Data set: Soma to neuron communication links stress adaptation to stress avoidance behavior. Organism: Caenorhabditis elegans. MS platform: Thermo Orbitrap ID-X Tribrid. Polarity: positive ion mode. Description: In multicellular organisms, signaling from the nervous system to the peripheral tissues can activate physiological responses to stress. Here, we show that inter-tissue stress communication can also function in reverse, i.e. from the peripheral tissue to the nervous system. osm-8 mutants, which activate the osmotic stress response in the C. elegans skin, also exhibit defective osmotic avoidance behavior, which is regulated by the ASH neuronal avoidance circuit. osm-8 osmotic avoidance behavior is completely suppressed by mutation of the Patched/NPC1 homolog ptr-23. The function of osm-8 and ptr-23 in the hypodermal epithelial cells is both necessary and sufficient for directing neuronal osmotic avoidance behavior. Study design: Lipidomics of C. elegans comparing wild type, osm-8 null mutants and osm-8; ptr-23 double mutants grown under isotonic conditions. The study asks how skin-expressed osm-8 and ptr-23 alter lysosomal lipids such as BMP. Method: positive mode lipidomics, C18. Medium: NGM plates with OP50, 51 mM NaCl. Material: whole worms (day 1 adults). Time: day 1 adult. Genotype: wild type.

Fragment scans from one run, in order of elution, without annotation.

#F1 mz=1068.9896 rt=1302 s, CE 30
267.1751: 0.87
277.9984: 0.87
303.1243: 0.94
691.2263: 1.00

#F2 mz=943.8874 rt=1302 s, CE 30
227.7441: 0.35
631.5652: 1.00
647.5967: 0.41
661.6154: 0.37

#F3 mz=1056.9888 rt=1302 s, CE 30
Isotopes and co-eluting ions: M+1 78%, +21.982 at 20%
168.0344: 0.89
219.6289: 0.87
239.0269: 1.00

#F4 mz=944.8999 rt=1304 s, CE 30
109.1012: 0.27
241.9437: 0.16
285.1745: 0.14
617.5455: 0.20
631.5640: 1.00
645.5875: 0.33
679.2911: 0.15

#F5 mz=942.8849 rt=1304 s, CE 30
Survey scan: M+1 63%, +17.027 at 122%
110.0756: 0.86
186.2331: 0.86
211.1174: 0.84
226.9882: 0.84
293.9478: 0.93
371.3697: 0.90
380.0015: 0.84
433.8597: 0.87
435.1597: 0.85
445.1762: 0.87
533.4753: 0.95
547.5914: 0.94
631.5494: 0.84
688.5528: 0.86
701.5822: 1.00
733.7236: 0.97
820.0232: 0.86
830.6218: 0.89

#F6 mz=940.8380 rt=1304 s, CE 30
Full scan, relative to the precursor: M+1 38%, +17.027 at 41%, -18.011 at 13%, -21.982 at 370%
628.0834: 0.11
830.0264: 0.11
879.6780: 0.14
940.8410: 1.00

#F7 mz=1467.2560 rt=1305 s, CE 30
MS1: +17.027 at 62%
575.4999: 1.00
589.5286: 0.93

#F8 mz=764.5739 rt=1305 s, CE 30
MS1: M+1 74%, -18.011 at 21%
102.1275: 1.00
262.7395: 0.02
262.7738: 0.02
277.8501: 0.02

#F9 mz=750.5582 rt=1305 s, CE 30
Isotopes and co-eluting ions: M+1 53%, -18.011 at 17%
88.1119: 1.00
242.1666: 0.02
483.7859: 0.03
546.1700: 0.02

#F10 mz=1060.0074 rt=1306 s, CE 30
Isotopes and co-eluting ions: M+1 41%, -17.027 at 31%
112.3886: 1.00
574.4366: 0.88
742.7154: 0.90
938.0004: 0.83

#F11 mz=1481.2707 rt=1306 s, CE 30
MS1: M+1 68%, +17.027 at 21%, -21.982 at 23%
245.9310: 0.44
291.0598: 0.42
331.2324: 0.44
575.5052: 1.00
589.5212: 0.83
590.5222: 0.84
603.5347: 0.57
855.2822: 0.47
1182.9727: 0.57
1197.0111: 0.70
1390.8083: 0.48
1464.2920: 0.51

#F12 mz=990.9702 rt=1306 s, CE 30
109.1010: 0.48
562.4915: 0.45
562.6725: 0.28
604.5343: 0.47
690.6509: 0.79
691.6525: 1.00
735.1612: 0.29
801.7517: 0.31
852.6022: 0.28

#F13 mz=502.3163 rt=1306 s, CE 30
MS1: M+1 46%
88.1118: 1.00
91.8600: 0.12
102.1278: 0.15
107.7729: 0.11

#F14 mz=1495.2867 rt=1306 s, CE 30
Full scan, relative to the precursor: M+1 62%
227.8720: 0.33
534.9843: 0.38
575.5018: 0.64
589.5167: 1.00
603.5301: 0.80
760.8948: 0.33
1000.0962: 0.34
1210.0094: 0.51

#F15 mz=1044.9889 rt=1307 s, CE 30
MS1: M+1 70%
165.7212: 0.89
238.7693: 0.94
458.3808: 1.00

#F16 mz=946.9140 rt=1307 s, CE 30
109.1013: 0.32
265.2538: 0.19
305.1669: 0.14
589.5172: 0.44
603.5372: 0.49
617.5512: 0.28
633.5747: 1.00
647.5976: 0.69
659.5999: 0.17
661.6111: 0.91

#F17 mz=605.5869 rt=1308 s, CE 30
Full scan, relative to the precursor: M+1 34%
71.0600: 0.89
85.1013: 0.95
421.1104: 1.00
463.1203: 0.97
535.8683: 0.93

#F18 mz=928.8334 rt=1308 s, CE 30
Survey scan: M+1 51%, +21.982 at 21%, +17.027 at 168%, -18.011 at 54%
128.6607: 0.70
631.5562: 0.73
820.2097: 0.66
928.8373: 1.00

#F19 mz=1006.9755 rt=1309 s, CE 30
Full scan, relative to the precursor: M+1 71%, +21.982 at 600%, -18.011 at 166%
168.6924: 1.00
302.6304: 0.98

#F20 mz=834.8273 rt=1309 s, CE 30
97.1005: 0.14
106.1005: 0.17
137.1332: 0.16
283.2630: 0.16
311.2955: 0.25
549.4904: 0.86
575.4984: 0.35
834.8266: 1.00

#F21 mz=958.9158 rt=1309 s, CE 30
120.8835: 0.79
330.2857: 0.82
333.7027: 0.99
424.0369: 0.85
645.5754: 1.00

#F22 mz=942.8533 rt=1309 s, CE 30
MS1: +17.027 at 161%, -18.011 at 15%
157.8363: 0.49
282.9518: 0.64
942.8578: 1.00

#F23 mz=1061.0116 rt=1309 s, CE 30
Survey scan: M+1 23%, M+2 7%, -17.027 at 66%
300.3959: 0.98
721.3826: 1.00
780.5397: 0.97

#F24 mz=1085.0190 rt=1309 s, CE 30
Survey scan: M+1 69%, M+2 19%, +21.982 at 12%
285.0112: 0.75
376.0604: 0.93
662.8807: 1.00
1028.1185: 0.91

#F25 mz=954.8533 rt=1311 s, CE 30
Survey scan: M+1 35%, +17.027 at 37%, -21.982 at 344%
318.8459: 0.14
382.3408: 0.13
882.7021: 0.14
954.8580: 1.00

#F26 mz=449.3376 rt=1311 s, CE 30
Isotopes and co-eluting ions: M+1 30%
59.0604: 1.00
126.0408: 0.30
231.1559: 0.28
252.7653: 0.29

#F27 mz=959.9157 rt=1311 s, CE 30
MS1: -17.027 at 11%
326.9175: 0.42
379.1400: 0.47
400.1495: 0.45
603.5383: 0.95
617.5438: 0.73
631.5999: 0.44
647.5979: 0.94
661.6135: 0.66
675.6364: 1.00

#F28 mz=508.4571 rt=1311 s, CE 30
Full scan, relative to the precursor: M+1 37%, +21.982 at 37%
88.1120: 1.00
194.6531: 0.32
239.6105: 0.37
315.2424: 0.35
405.3029: 0.33

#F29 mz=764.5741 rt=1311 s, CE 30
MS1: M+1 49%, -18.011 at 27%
93.0187: 0.02
102.1276: 1.00
115.0518: 0.02
240.8680: 0.02
250.8564: 0.02
255.9995: 0.02
258.2074: 0.02
291.0731: 0.02
412.3067: 0.02
675.1660: 0.02

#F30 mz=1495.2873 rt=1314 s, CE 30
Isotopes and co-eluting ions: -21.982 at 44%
250.7288: 0.83
641.3320: 0.87
1085.8740: 1.00

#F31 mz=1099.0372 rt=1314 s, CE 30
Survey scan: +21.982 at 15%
130.1041: 0.85
263.7789: 0.80
764.1297: 0.90
808.9117: 1.00

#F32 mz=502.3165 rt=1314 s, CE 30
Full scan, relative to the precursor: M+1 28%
57.2413: 0.24
81.4250: 0.25
86.3033: 0.27
88.1119: 1.00
94.7732: 0.24
102.1275: 0.26
171.2117: 0.25
228.6955: 0.23

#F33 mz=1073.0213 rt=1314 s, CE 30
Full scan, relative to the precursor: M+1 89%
166.4977: 0.84
188.2943: 0.84
190.3298: 0.92
220.2107: 0.86
304.5287: 0.86
499.4026: 0.93
947.4592: 1.00

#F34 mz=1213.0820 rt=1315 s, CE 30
161.1325: 0.44
199.1887: 0.47
261.9441: 0.42
507.2434: 0.43
549.4916: 1.00
781.7187: 0.42
826.6384: 0.52
846.7935: 0.47
863.3618: 0.52

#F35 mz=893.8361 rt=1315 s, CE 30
123.9552: 1.00

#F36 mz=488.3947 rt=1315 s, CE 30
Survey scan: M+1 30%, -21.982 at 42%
60.0307: 0.61
74.0960: 0.64
88.1119: 1.00
90.9866: 0.58

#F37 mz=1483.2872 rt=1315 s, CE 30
155.9983: 0.90
189.2708: 0.94
228.3014: 0.87
268.3587: 0.88
938.3492: 1.00

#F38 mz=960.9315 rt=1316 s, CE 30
232.2408: 0.47
603.5399: 0.81
647.5981: 1.00
661.6155: 0.98
675.6237: 0.80
682.8358: 0.44

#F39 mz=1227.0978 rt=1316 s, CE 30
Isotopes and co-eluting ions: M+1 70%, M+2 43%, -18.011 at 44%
202.8021: 0.84
339.2915: 0.76
507.0679: 0.72
563.5039: 1.00
1020.4528: 0.80

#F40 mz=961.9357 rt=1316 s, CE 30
101.1167: 0.28
104.9539: 0.28
109.1011: 0.30
135.1162: 0.32
274.2371: 0.31
483.6633: 0.30
504.8139: 0.38
605.5530: 0.86
619.5670: 0.60
633.5853: 0.79
647.6000: 0.52
649.6108: 0.39
661.6147: 1.00
663.6266: 0.61
675.6237: 0.46
677.6472: 0.85

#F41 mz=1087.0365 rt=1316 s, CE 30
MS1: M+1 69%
157.8627: 0.99
205.7986: 0.81
385.2919: 0.98
409.4816: 0.92
994.7039: 1.00
1070.0396: 0.94

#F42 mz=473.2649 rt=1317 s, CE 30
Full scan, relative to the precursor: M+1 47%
59.0603: 1.00
88.1122: 0.49
102.1278: 0.38
166.1548: 0.28
280.8354: 0.26
281.2773: 0.32

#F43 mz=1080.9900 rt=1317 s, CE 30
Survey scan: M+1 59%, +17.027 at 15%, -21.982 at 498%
253.9764: 0.84
371.4850: 1.00
457.1049: 0.87
711.3447: 0.99

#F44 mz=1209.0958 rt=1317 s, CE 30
182.5036: 0.94
271.1195: 0.95
343.0938: 1.00
919.0505: 0.92

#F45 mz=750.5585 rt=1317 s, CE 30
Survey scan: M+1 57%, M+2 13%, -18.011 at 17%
88.1119: 1.00
88.6362: 0.03
89.0608: 0.03
212.2919: 0.03
219.5077: 0.02
449.4091: 0.02

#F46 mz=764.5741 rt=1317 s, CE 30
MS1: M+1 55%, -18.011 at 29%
102.1275: 1.00
109.9513: 0.02
206.7703: 0.02
351.4229: 0.02

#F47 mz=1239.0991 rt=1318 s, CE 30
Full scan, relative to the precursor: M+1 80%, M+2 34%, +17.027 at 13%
135.1166: 0.41
149.1325: 0.48
189.1638: 0.34
201.1644: 0.33
325.2748: 0.44
575.5026: 1.00

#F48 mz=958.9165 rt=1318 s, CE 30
113.0263: 0.79
114.1101: 0.83
313.6880: 0.88
371.6965: 1.00
517.8861: 0.91
639.9670: 0.87

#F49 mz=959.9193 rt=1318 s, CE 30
159.0307: 0.80
180.7843: 0.85
899.8497: 0.82
908.8694: 1.00

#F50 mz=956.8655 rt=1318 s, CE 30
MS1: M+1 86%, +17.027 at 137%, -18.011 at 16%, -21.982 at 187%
101.4139: 0.79
151.4457: 0.78
672.2905: 0.76
673.2543: 0.80
956.8562: 1.00

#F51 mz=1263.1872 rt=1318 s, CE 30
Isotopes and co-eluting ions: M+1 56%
249.5503: 0.84
624.2889: 1.00

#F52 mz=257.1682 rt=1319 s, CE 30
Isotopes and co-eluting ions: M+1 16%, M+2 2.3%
56.3383: 0.07
57.4453: 0.08
105.1841: 0.07
175.0902: 0.10
177.7381: 0.07
257.1671: 1.00

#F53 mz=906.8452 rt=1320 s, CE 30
241.2901: 0.55
336.9426: 0.65
351.3827: 0.57
433.5074: 0.60
593.5538: 0.56
605.5582: 1.00
607.5672: 0.84
619.5693: 0.75
826.3737: 0.60

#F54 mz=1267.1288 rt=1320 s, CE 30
133.0999: 0.29
135.1171: 0.48
137.1329: 0.30
149.1327: 0.35
161.1314: 0.21
162.0792: 0.27
318.1687: 0.20
339.2905: 0.55
425.1738: 0.21
426.4633: 0.21
603.5305: 1.00

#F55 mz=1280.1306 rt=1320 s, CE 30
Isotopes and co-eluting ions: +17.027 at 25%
140.1408: 1.00
378.7830: 0.92
385.2011: 0.85

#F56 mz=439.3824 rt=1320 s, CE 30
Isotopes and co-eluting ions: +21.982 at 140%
87.0592: 0.44
88.1116: 0.62
89.0596: 0.71
133.0859: 1.00

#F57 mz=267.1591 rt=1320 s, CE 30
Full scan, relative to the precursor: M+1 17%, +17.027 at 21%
52.2519: 1.00
54.5397: 0.92
65.8511: 0.95
71.1125: 0.94
94.6165: 0.94
141.5796: 0.89
151.6488: 0.90
169.0885: 0.96

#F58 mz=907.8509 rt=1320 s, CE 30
441.8645: 0.98
655.0173: 0.92
656.4802: 1.00

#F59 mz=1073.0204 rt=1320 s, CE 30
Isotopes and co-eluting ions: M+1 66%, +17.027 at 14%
167.0197: 1.00
228.0233: 0.95

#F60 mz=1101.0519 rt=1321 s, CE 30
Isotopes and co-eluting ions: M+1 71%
131.1395: 0.72
241.3751: 0.82
410.5298: 1.00
733.6377: 0.84
971.2764: 0.80
